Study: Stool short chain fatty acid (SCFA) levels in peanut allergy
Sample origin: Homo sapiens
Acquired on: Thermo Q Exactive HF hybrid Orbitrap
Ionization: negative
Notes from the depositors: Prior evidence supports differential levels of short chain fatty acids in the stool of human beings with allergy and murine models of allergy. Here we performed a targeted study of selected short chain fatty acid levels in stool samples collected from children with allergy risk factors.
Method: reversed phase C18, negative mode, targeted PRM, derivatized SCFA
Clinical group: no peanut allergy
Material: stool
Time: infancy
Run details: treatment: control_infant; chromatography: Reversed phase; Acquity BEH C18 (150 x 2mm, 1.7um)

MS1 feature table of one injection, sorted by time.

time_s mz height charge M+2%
497 300.0264 9.3e3 - -
497 314.8745 5.2e3 - -
497 363.0432 2.0e4 - -
497 339.9093 6.8e3 - -
497 318.8755 6.0e3 - -
497 370.8871 5.8e3 - -
498 317.0375 9.5e3 - -
498 301.0238 5.4e3 - -
498 195.9243 5.3e3 - -
498 313.0323 1.1e4 - -
498 280.0944 1.0e4 - -
498 231.0086 7.4e3 - -
498 152.9777 6.6e3 - -
498 278.9904 6.1e3 - -
498 307.8755 5.9e3 - -
499 346.9980 5.5e3 - -
499 349.9381 2.3e4 - -
499 317.0435 5.7e3 - -
499 230.9001 6.5e3 - -
499 369.0198 5.3e3 - -
500 305.9184 5.6e3 - -
500 259.8564 5.4e3 - -
500 265.9111 1.9e4 - -
500 226.9180 9.6e3 - -
500 216.0131 8.9e3 - -
500 192.8901 8.3e3 - -
500 182.9769 5.3e3 - -
501 213.1132 8.5e3 - -
501 226.9003 7.3e3 - -
501 356.8313 1.1e4 - -
501 265.8904 1.3e4 - -
501 226.9276 6.7e3 - -
502 282.9501 1.3e4 - -
502 385.9768 1.2e4 - -
502 487.2383 9.9e3 - -
502 170.9866 9.4e3 - -
502 251.0515 6.4e3 - -
502 195.9243 5.2e3 - -
502 177.0399 6.3e3 - -
502 235.8621 1.6e4 - -
502 343.9067 8.7e3 - -
502 174.9149 7.4e3 - -
502 433.8723 6.0e3 - -
502 239.0926 2.2e4 - -
502 273.9189 1.1e4 - -
502 352.1750 8.0e3 - -
502 301.0321 6.5e3 - -
503 231.0090 8.0e3 - -
503 325.9017 7.5e3 - -
503 185.0815 5.5e3 - -
503 173.8287 2.3e4 - -
503 184.8952 7.3e3 - -
503 332.9226 6.6e3 - -
503 315.1921 6.0e3 - -
503 399.9206 5.1e3 - -
503 185.0063 7.9e3 - -
503 153.0162 5.1e3 - -
503 213.8731 5.1e3 - -
504 201.1131 1.3e4 - -
504 170.9867 8.5e3 - -
504 257.0022 6.5e3 - -
504 222.8993 6.4e3 - -
504 157.0500 5.7e3 - -
504 326.9044 5.5e3 - -
504 202.9972 5.4e3 - -
504 154.9901 5.5e3 - -
504 273.0009 5.4e3 - -
504 343.0229 5.2e3 - -
504 363.0096 5.1e3 - -
504 235.0037 6.8e3 - -
504 155.8650 6.6e3 - -
504 207.0049 6.5e3 - -
504 152.9777 5.9e3 - -
504 311.0167 5.6e3 - -
504 423.0088 5.3e3 - -
504 255.0065 5.2e3 - -
504 161.8934 8.7e3 - -
504 256.8467 6.9e3 - -
504 338.1002 5.4e3 - -
505 267.0102 1.0e4 - -
505 453.0943 1.2e4 - -
505 354.9843 5.7e3 - -
505 263.0154 5.5e3 - -
505 236.9957 7.3e3 - -
505 170.9867 8.6e3 - -
505 173.0814 8.5e3 - -
505 485.1051 7.7e3 - -
505 295.0216 5.8e3 - -
505 267.0266 5.4e3 - -
505 238.0471 5.2e3 - -
506 155.9308 6.7e3 - -
506 177.0399 5.9e3 - -
506 257.9193 5.6e3 - -
506 254.8925 5.1e3 - -
507 176.9516 8.1e3 - -
507 207.0084 5.4e3 - -
507 364.0988 7.2e3 - -
507 351.0456 5.6e3 - -
507 235.8617 1.8e4 - -
507 306.0737 1.7e4 - -
507 174.9144 8.9e3 - -
507 487.2383 8.7e3 - -
507 164.9283 8.4e3 - -
507 305.9184 7.5e3 - -
507 345.0187 5.8e3 - -
507 393.0201 5.5e3 - -
507 166.9262 1.1e4 - -
507 414.0929 7.8e3 - -
507 389.0070 6.0e3 - -
507 280.0945 5.9e3 - -
507 343.0228 5.9e3 - -
507 196.9546 5.8e3 - -
507 370.8872 5.2e3 - -
508 368.0870 1.1e4 - -
508 418.0358 7.2e3 - -
508 218.9634 5.7e3 - -
508 352.8728 5.2e3 - -
508 234.0523 1.1e4 - -
508 346.9979 5.7e3 - -
508 314.8746 5.4e3 - -
508 386.8632 5.1e3 - -
508 329.8391 1.3e4 - -
508 165.8938 1.2e4 - -
508 229.0509 6.1e3 - -
508 181.0093 5.9e3 - -
508 164.0459 5.7e3 - -
509 194.0568 7.8e3 - -
509 288.9371 6.5e3 - -
509 242.8749 6.0e3 - -
509 183.0068 5.9e3 - -
509 355.0041 5.1e3 - -
509 267.0266 6.1e3 - -
509 166.0140 1.7e4 - -
509 256.9858 6.5e3 - -
509 344.9799 6.1e3 - -
509 217.0294 5.7e3 - -
509 195.0024 5.2e3 - -
509 332.9226 5.1e3 - -
509 307.1418 1.5e4 - -
509 324.0175 6.1e3 - -
510 170.8327 1.7e4 - -
510 320.9043 6.5e3 - -
510 289.9374 6.2e3 - -
510 185.0274 5.9e3 - -
510 348.9936 5.7e3 - -
510 427.0418 6.0e3 - -
510 327.8599 5.4e3 - -
510 201.0542 5.4e3 - -
510 226.9276 5.3e3 - -
510 295.8823 5.2e3 - -
511 170.9868 7.3e3 - -
511 367.0204 5.6e3 - -
511 235.9906 1.8e4 - -
511 218.8538 5.7e3 - -
511 195.0248 5.6e3 - -
511 164.0460 6.3e3 - -
511 263.0153 6.1e3 - -
512 329.0438 5.5e3 - -
512 355.8625 5.3e3 - -
512 160.8921 1.4e4 - -
512 215.0136 6.4e3 - -
512 298.8879 6.4e3 - -
512 311.0167 6.0e3 - -
512 377.0450 5.7e3 - -
512 369.0198 5.5e3 - -
512 283.9137 1.5e4 - -
512 352.1522 6.2e3 - -
512 229.9374 5.2e3 - -
512 235.8614 1.7e4 - -
512 170.9865 8.0e3 - -
512 226.9008 6.9e3 - -
512 174.9983 6.3e3 - -
512 168.9805 5.5e3 - -
513 190.9933 9.5e3 - -
513 213.1132 6.1e3 - -
513 237.0156 5.4e3 - -
513 351.0292 6.1e3 - -
514 229.0106 1.7e4 - -
514 222.8993 7.1e3 - -
514 363.0094 6.8e3 - -
514 433.8723 5.7e3 - -
514 227.9668 7.9e3 - -
514 436.8780 6.4e3 - -
514 379.0043 5.8e3 - -
514 403.8792 8.0e3 - -
514 429.8605 5.6e3 - -
514 463.1231 5.7e3 - -
514 212.9108 5.6e3 - -
514 310.9968 5.5e3 - -
515 350.8590 8.2e3 - -
515 251.8225 6.1e3 - -
515 229.9012 5.9e3 - -
515 182.9769 5.4e3 - -
515 164.9283 8.6e3 - -
515 283.9474 7.1e3 - -
515 185.0064 6.3e3 - -
515 343.0229 5.7e3 - -
515 327.8600 5.1e3 - -
515 346.9980 5.1e3 - -
515 282.9542 1.0e4 - -
515 219.8455 8.4e3 - -
515 177.0552 7.3e3 - -
515 307.8755 6.5e3 - -
515 387.0106 6.2e3 - -
515 187.8940 5.7e3 - -
515 184.9181 5.4e3 - -
515 363.8702 5.1e3 - -
516 324.0176 6.4e3 - -
516 235.0037 6.0e3 - -
516 252.9945 5.7e3 - -
516 196.9546 5.2e3 - -
516 257.0022 6.7e3 - -
516 185.0744 6.5e3 - -
516 352.9885 5.8e3 - -
516 163.9408 1.0e4 - -
516 316.9871 8.7e3 - -
516 290.0401 8.5e3 - -
516 380.2380 8.3e3 - -
516 178.0618 7.3e3 - -
516 189.8703 5.9e3 - -
517 293.8854 1.6e4 - -
517 259.8166 1.4e4 - -
517 170.9869 7.3e3 - -
517 269.0259 6.1e3 - -
517 291.8843 6.0e3 - -
517 207.9844 7.2e3 - -
517 183.0069 6.6e3 - -
517 155.9308 6.2e3 - -
517 292.9095 6.0e3 - -
517 225.9158 6.0e3 - -
517 433.8724 5.4e3 - -
517 223.2015 7.0e3 - -
517 222.8993 6.9e3 - -
517 424.8192 6.0e3 - -
517 251.0515 5.9e3 - -
517 221.8425 5.7e3 - -
517 157.0500 5.5e3 - -
517 256.9858 5.3e3 - -
518 297.8980 9.5e3 - -
518 215.0136 6.9e3 - -
518 164.9963 5.9e3 - -
518 456.1286 8.3e3 - -
518 346.1374 6.8e3 - -
518 154.8978 5.6e3 - -
518 324.8594 6.7e3 - -
518 278.9904 5.3e3 - -
518 364.8785 6.9e3 - -
518 289.9373 6.4e3 - -
518 307.8755 6.2e3 - -
518 177.0399 5.4e3 - -
518 207.0049 5.4e3 - -
519 325.0972 6.4e3 - -
519 409.0677 5.4e3 - -
519 298.8879 7.7e3 - -
519 333.0386 6.4e3 - -
519 399.9205 5.5e3 - -
519 195.0034 5.3e3 - -
519 249.0158 5.1e3 - -
519 229.9374 5.1e3 - -
519 168.8357 1.2e4 - -
519 157.0499 6.7e3 - -
520 473.2531 2.1e4 1 -
520 219.8626 8.7e3 - -
520 346.9981 5.5e3 - -
520 345.0185 6.2e3 - -
520 405.2655 1.8e4 - -
520 164.9283 9.2e3 - -
520 441.2423 8.8e3 - -
520 329.0437 6.2e3 - -
520 370.8871 6.1e3 - -
520 152.9777 5.9e3 - -
520 436.8779 5.8e3 - -
520 257.9194 6.5e3 - -
520 310.9968 5.2e3 - -
520 424.8192 5.2e3 - -
521 241.1326 7.1e3 - -
521 183.0068 6.8e3 - -
521 259.8564 5.6e3 - -
521 199.8048 1.5e4 - -
521 170.9868 9.0e3 - -
521 389.0067 6.3e3 - -
521 295.0216 5.8e3 - -
521 376.9044 5.4e3 - -
521 410.2306 9.6e3 - -
521 185.0064 5.6e3 - -
521 324.0176 5.3e3 - -
521 160.9821 5.2e3 - -
522 364.8784 5.5e3 - -
522 327.8598 5.4e3 - -
522 355.0041 5.1e3 - -
522 318.8755 6.8e3 - -
522 311.0167 6.5e3 - -
522 481.0139 6.0e3 - -
522 415.0221 5.5e3 - -
523 172.8297 1.1e4 - -
523 170.9867 8.8e3 - -
523 244.0989 7.3e3 - -
523 423.0087 6.3e3 - -
523 301.0321 6.8e3 - -
523 211.0975 5.6e3 - -
523 297.0171 5.1e3 - -
524 268.9861 2.3e4 - -
524 235.9899 1.7e4 - -
524 183.0070 6.5e3 - -
524 229.9012 6.2e3 - -
524 317.0435 5.9e3 - -
524 269.0460 5.6e3 - -
524 291.8842 5.5e3 - -
524 386.9906 6.4e3 - -
524 185.0027 6.4e3 - -
524 164.9963 6.3e3 - -
524 181.0090 5.9e3 - -
524 235.8625 1.7e4 - -
524 242.9864 1.3e4 - -
524 161.9130 6.4e3 - -
524 181.0865 6.1e3 - -
524 193.9319 9.8e3 - -
524 207.8778 7.8e3 - -
524 321.0383 6.5e3 - -
524 257.9193 5.6e3 - -
524 291.2005 5.2e3 - -
524 269.0258 5.1e3 - -
524 411.0108 5.1e3 - -
525 174.9969 8.8e3 - -
525 324.0175 5.1e3 - -
525 260.9971 6.9e3 - -
525 393.0202 5.1e3 - -
525 315.8338 1.2e4 - -
525 355.0041 5.7e3 - -
525 369.0197 5.6e3 - -
525 318.8755 5.8e3 - -
526 170.9867 1.1e4 - -
526 189.8704 6.9e3 - -
526 356.1121 6.6e3 - -
526 235.0037 6.3e3 - -
526 385.0314 5.9e3 - -
526 184.9181 5.8e3 - -
526 185.0063 5.1e3 - -
526 174.9145 8.6e3 - -
526 324.8593 6.5e3 - -
527 235.8618 1.7e4 - -
527 243.0063 1.4e4 - -
527 174.9983 8.2e3 - -
527 269.0023 5.8e3 - -
527 236.0678 6.8e3 - -
527 254.9173 6.1e3 - -
527 305.0074 1.7e4 - -
527 249.0195 7.1e3 - -
527 183.0045 8.8e3 - -
527 204.9892 5.5e3 - -
527 379.0042 5.4e3 - -
528 218.0570 1.1e4 - -
528 288.9371 5.6e3 - -
528 346.9979 5.3e3 - -
528 170.9867 1.2e4 - -
528 306.9827 1.1e4 - -
528 266.8792 1.1e4 - -
528 286.9128 6.2e3 - -
528 272.9972 5.4e3 - -
528 229.9012 6.0e3 - -
528 365.7719 2.2e4 - -
528 265.9512 1.2e4 - -
528 311.8340 8.3e3 - -
528 367.7694 7.2e3 - -
528 222.8992 5.6e3 - -
529 257.0022 7.3e3 - -
529 181.9739 1.3e4 - -
529 190.9934 1.7e4 - -
529 253.1086 6.7e3 - -
529 305.9183 5.3e3 - -
529 233.9667 5.2e3 - -
529 455.0968 2.2e4 - -
529 212.9107 6.6e3 - -
529 260.9971 5.2e3 - -
530 310.9968 6.0e3 - -
530 230.9001 5.8e3 - -
530 424.8191 5.3e3 - -
530 254.8925 5.1e3 - -
530 304.9179 8.5e3 - -
530 216.0131 6.3e3 - -
530 182.9769 6.0e3 - -
530 235.0037 5.5e3 - -
530 283.9474 6.2e3 - -
530 317.0435 5.5e3 - -
530 364.8785 5.3e3 - -
531 262.9927 2.5e4 - -
531 472.1596 7.2e3 - -
531 227.1289 6.7e3 - -
531 320.9042 5.9e3 - -
531 185.0743 5.8e3 - -
531 379.0042 5.6e3 - -
531 185.0027 5.6e3 - -
531 347.0140 5.4e3 - -
531 377.0450 5.1e3 - -
532 257.9194 6.5e3 - -
532 436.8780 5.6e3 - -
532 355.0039 6.5e3 - -
532 342.8255 6.3e3 - -
532 387.0105 5.9e3 - -
532 356.0240 5.8e3 - -
